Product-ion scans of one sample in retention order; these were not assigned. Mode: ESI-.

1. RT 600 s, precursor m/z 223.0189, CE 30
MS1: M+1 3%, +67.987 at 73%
-----
99.005  5
141.015  100
141.051  2
-----

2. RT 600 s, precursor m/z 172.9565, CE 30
-----
154.946  100
172.957  20
-----

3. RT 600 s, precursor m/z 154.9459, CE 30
-----
72.992  20
73.028  3
93.002  1
154.946  100
-----

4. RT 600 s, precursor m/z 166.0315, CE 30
-----
71.401  94
72.655  88
127.867  100
-----

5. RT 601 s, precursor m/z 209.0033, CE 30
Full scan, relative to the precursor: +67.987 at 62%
-----
76.920  2
76.968  4
84.989  4
127.000  100
127.036  4
138.097  2
141.015  20
166.982  5
172.956  2
191.056  9
-----

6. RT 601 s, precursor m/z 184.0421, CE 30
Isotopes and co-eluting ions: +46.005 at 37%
-----
76.968  5
94.979  4
139.063  1
166.032  10
182.027  1
184.042  100
-----

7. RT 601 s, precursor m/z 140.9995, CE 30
-----
71.611  100
71.934  83
75.659  87
98.438  90
125.214  90
-----

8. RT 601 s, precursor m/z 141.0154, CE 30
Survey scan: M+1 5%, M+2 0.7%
-----
70.991  81
73.022  82
80.917  71
83.954  88
85.941  85
87.951  88
97.895  100
99.079  86
105.076  73
112.066  71
112.943  83
121.929  67
139.015  78
139.111  85
-----

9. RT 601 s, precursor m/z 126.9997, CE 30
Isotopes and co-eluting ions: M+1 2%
-----
112.753  72
114.328  100
-----

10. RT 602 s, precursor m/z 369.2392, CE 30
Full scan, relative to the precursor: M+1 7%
-----
201.175  100
201.193  65
285.095  61
-----

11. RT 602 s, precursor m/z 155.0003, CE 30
-----
72.992  100
95.049  7
-----

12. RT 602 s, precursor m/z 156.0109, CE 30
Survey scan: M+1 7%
-----
78.972  2
79.980  2
92.049  44
138.976  1
156.011  100
-----

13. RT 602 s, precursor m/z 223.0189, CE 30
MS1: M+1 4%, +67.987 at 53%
-----
99.005  4
141.015  100
141.052  3
-----

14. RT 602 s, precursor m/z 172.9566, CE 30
-----
154.946  100
172.956  20
-----

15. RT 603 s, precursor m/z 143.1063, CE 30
-----
111.584  17
114.010  18
143.106  100
-----

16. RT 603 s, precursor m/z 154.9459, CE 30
-----
72.992  20
73.028  2
154.946  100
-----

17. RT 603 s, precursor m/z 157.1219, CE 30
-----
75.007  26
85.064  2
89.023  10
93.052  4
98.938  19
113.096  8
113.925  87
157.122  100
-----

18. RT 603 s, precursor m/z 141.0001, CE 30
-----
70.370  100
75.518  80
78.808  88
79.844  81
-----

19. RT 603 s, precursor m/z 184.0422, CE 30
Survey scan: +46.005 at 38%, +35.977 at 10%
-----
76.969  6
87.007  1
94.979  3
148.023  1
166.032  9
182.026  1
184.042  100
-----

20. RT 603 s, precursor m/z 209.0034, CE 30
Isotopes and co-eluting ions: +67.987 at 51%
-----
76.968  4
99.005  3
127.000  100
127.036  5
141.015  19
166.982  5
191.055  5
-----

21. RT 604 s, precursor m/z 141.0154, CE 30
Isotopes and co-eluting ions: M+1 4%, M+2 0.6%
-----
70.127  100
98.349  98
130.629  87
-----

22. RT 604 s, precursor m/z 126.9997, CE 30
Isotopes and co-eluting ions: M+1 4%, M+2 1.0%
-----
103.878  100
-----

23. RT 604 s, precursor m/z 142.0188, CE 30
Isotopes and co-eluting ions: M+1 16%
-----
88.445  96
88.834  100
101.514  96
103.062  94
103.496  88
120.985  85
139.281  97
-----

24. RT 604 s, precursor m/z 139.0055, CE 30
-----
76.930  3
96.959  100
121.496  3
139.005  33
-----

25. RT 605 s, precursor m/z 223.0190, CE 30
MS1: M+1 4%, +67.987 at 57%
-----
99.005  4
141.015  100
141.050  4
-----

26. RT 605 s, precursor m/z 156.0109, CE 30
-----
78.972  4
79.979  3
87.083  1
92.049  42
114.091  1
149.194  1
156.011  100
-----

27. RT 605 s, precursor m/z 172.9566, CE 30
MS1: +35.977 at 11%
-----
154.946  100
172.957  20
-----

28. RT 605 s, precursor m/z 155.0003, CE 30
-----
72.992  100
73.028  11
-----

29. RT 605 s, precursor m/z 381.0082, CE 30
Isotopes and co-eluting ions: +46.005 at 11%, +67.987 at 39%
-----
174.991  15
186.989  2
216.978  4
217.002  100
-----

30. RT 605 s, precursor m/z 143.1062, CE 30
-----
98.489  16
105.298  16
112.302  16
143.107  100
-----

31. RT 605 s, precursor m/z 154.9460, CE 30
-----
72.992  17
73.028  1
77.088  1
87.007  1
112.984  1
154.946  100
-----

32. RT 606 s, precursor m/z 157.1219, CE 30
-----
75.007  28
89.023  8
92.049  2
93.052  5
98.938  26
106.070  2
113.096  5
113.925  89
151.081  2
157.122  100
-----

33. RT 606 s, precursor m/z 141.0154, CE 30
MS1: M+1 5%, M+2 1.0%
-----
78.938  89
92.111  100
92.974  68
107.044  64
108.888  77
117.948  78
120.991  75
-----

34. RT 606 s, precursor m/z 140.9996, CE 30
-----
90.468  89
93.236  97
94.339  94
99.005  100
128.343  97
-----

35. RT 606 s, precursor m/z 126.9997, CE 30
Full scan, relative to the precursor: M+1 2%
-----
72.678  91
108.389  100
119.231  98
-----

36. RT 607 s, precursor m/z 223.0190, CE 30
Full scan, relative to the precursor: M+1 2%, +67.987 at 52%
-----
99.005  5
141.015  100
-----

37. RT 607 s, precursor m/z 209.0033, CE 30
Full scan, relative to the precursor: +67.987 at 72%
-----
76.968  4
84.990  4
89.105  2
94.979  3
103.113  2
108.967  2
127.000  100
127.036  6
141.015  18
166.983  4
172.955  3
174.049  2
191.055  6
-----

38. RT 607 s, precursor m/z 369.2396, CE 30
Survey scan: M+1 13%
-----
73.357  77
114.703  81
203.021  100
-----

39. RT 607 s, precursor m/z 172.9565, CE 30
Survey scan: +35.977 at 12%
-----
154.946  100
172.957  20
-----

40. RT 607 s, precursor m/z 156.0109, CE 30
-----
78.972  1
79.979  2
92.049  44
156.011  100
-----

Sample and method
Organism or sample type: Homo sapiens
Acquired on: Thermo Q Exactive Plus Orbitrap
Preparation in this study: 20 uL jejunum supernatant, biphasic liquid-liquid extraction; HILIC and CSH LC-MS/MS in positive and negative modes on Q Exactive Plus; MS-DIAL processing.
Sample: material: jejunum lumen supernatant; method: CSH, negative mode; time: time point 15; factor: Time point 15
Project: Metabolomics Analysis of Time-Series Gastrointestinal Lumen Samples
